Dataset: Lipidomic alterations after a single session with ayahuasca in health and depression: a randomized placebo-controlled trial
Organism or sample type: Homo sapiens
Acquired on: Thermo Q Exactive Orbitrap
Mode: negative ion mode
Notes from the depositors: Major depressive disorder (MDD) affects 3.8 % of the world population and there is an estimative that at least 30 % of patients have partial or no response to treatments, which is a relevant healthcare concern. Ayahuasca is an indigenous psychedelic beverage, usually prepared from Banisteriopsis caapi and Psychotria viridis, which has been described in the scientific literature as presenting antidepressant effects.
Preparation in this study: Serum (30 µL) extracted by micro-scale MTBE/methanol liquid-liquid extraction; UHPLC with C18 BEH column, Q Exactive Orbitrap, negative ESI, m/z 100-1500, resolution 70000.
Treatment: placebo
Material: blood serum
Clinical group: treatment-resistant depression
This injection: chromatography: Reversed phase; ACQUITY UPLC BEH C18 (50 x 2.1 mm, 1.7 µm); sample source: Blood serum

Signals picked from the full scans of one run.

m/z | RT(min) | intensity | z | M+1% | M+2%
475.2540 | 7.95 | 9.2e4 | - | - | -
131.0614 | 7.95 | 8.2e4 | - | - | -
598.2196 | 7.95 | 7.8e4 | - | - | -
231.0873 | 7.95 | 7.2e4 | - | - | -
467.2865 | 7.96 | 1.8e5 | - | - | -
468.2547 | 7.96 | 9.7e4 | - | - | -
255.9489 | 7.96 | 7.2e4 | - | - | -
248.0799 | 7.97 | 1.7e5 | - | - | -
299.1499 | 7.97 | 1.1e5 | - | - | -
259.1553 | 7.99 | 1.0e5 | - | - | -
246.9943 | 7.99 | 9.2e4 | - | - | -
259.1188 | 7.99 | 7.7e4 | - | - | -
137.0275 | 8.00 | 4.7e5 | - | - | -
141.0115 | 8.00 | 3.0e5 | - | - | -
112.0016 | 8.00 | 1.2e5 | - | - | -
183.0330 | 8.00 | 9.0e4 | - | - | -
226.1449 | 8.00 | 7.8e4 | - | - | -
314.9161 | 8.00 | 7.6e4 | - | - | -
393.9044 | 8.00 | 7.6e4 | - | - | -
125.0432 | 8.00 | 7.5e4 | - | - | -
332.8838 | 8.00 | 7.4e4 | - | - | -
375.8942 | 8.01 | 1.5e5 | - | - | -
599.2157 | 8.01 | 1.1e5 | - | - | -
747.5658 | 8.01 | 9.8e4 | - | - | -
487.2102 | 8.01 | 9.7e4 | - | - | -
670.2967 | 8.01 | 9.3e4 | - | - | -
452.0729 | 8.01 | 9.2e4 | - | - | -
142.0121 | 8.01 | 8.1e4 | - | - | -
116.0798 | 8.01 | 7.7e4 | - | - | -
245.1032 | 8.01 | 7.5e4 | - | - | -
116.9286 | 8.01 | 7.4e4 | - | - | -
548.2577 | 8.02 | 2.9e5 | - | - | -
567.2244 | 8.02 | 2.7e5 | - | - | -
465.5812 | 8.02 | 1.7e5 | - | - | -
468.2368 | 8.02 | 7.6e4 | - | - | -
253.2174 | 8.04 | 2.5e5 | - | - | -
199.1340 | 8.04 | 1.4e5 | - | - | -
343.1759 | 8.04 | 1.1e5 | - | - | -
685.6004 | 8.04 | 9.9e4 | - | - | -
316.9243 | 8.04 | 8.2e4 | - | - | -
393.1710 | 8.04 | 7.6e4 | - | - | -
415.2334 | 8.05 | 1.4e5 | - | - | -
140.9720 | 8.05 | 1.3e5 | - | - | -
341.1963 | 8.05 | 1.0e5 | - | - | -
298.2469 | 8.05 | 9.8e4 | - | - | -
352.9489 | 8.05 | 9.8e4 | - | - | -
375.2027 | 8.05 | 8.6e4 | - | - | -
466.4331 | 8.05 | 8.2e4 | - | - | -
431.0302 | 8.05 | 8.1e4 | - | - | -
100.9336 | 8.05 | 7.4e4 | - | - | -
221.0666 | 8.06 | 3.0e5 | - | - | -
279.9177 | 8.06 | 2.0e5 | - | - | -
624.2362 | 8.06 | 1.9e5 | 1 | 59 | -
468.2545 | 8.06 | 1.3e5 | - | - | -
490.8725 | 8.06 | 1.1e5 | - | - | -
357.1919 | 8.06 | 1.0e5 | - | - | -
213.0154 | 8.06 | 8.0e4 | - | - | -
225.1134 | 8.06 | 7.9e4 | - | - | -
539.4669 | 8.06 | 7.2e4 | - | - | -
301.0777 | 8.07 | 1.2e5 | - | - | -
529.2697 | 8.07 | 9.3e4 | - | - | -
403.1968 | 8.09 | 1.1e5 | - | - | -
317.1967 | 8.09 | 8.0e4 | - | - | -
684.5974 | 8.10 | 4.5e5 | - | - | -
312.2988 | 8.10 | 1.6e5 | - | - | -
360.9768 | 8.10 | 1.2e5 | - | - | -
387.2028 | 8.10 | 8.8e4 | - | - | -
214.1896 | 8.10 | 7.2e4 | - | - | -
568.2258 | 8.11 | 1.1e5 | - | - | -
217.1081 | 8.11 | 9.1e4 | - | - | -
203.9825 | 8.11 | 8.9e4 | - | - | -
215.1652 | 8.11 | 8.4e4 | - | - | -
418.9136 | 8.12 | 1.2e5 | - | - | -
255.1238 | 8.12 | 8.7e4 | - | - | -
315.1812 | 8.12 | 8.7e4 | - | - | -
660.5536 | 8.14 | 1.8e5 | 1 | 49 | -
300.0810 | 8.14 | 1.6e5 | - | - | -
224.0233 | 8.14 | 1.3e5 | - | - | -
818.5862 | 8.14 | 1.1e5 | - | - | -
275.1498 | 8.14 | 8.6e4 | - | - | -
479.2869 | 8.15 | 1.2e5 | - | - | -
158.9888 | 8.15 | 8.6e4 | - | - | -
283.1550 | 8.15 | 7.4e4 | - | - | -
229.1807 | 8.15 | 7.3e4 | - | - | -
231.0873 | 8.15 | 7.2e4 | - | - | -
597.2180 | 8.16 | 2.4e5 | - | - | -
375.8941 | 8.16 | 1.4e5 | - | - | -
413.2193 | 8.16 | 8.2e4 | - | - | -
173.1181 | 8.17 | 1.3e5 | - | - | -
157.0506 | 8.17 | 1.3e5 | - | - | -
113.0608 | 8.17 | 1.1e5 | - | - | -
283.1916 | 8.17 | 1.1e5 | - | - | -
599.2165 | 8.17 | 1.1e5 | - | - | -
129.0193 | 8.17 | 8.3e4 | - | - | -
327.2540 | 8.18 | 1.5e5 | - | - | -
466.0385 | 8.18 | 1.2e5 | - | - | -
685.6002 | 8.18 | 9.5e4 | - | - | -
569.2227 | 8.18 | 9.2e4 | - | - | -
229.0448 | 8.18 | 9.1e4 | - | - | -
687.5722 | 8.20 | 2.3e5 | - | - | -
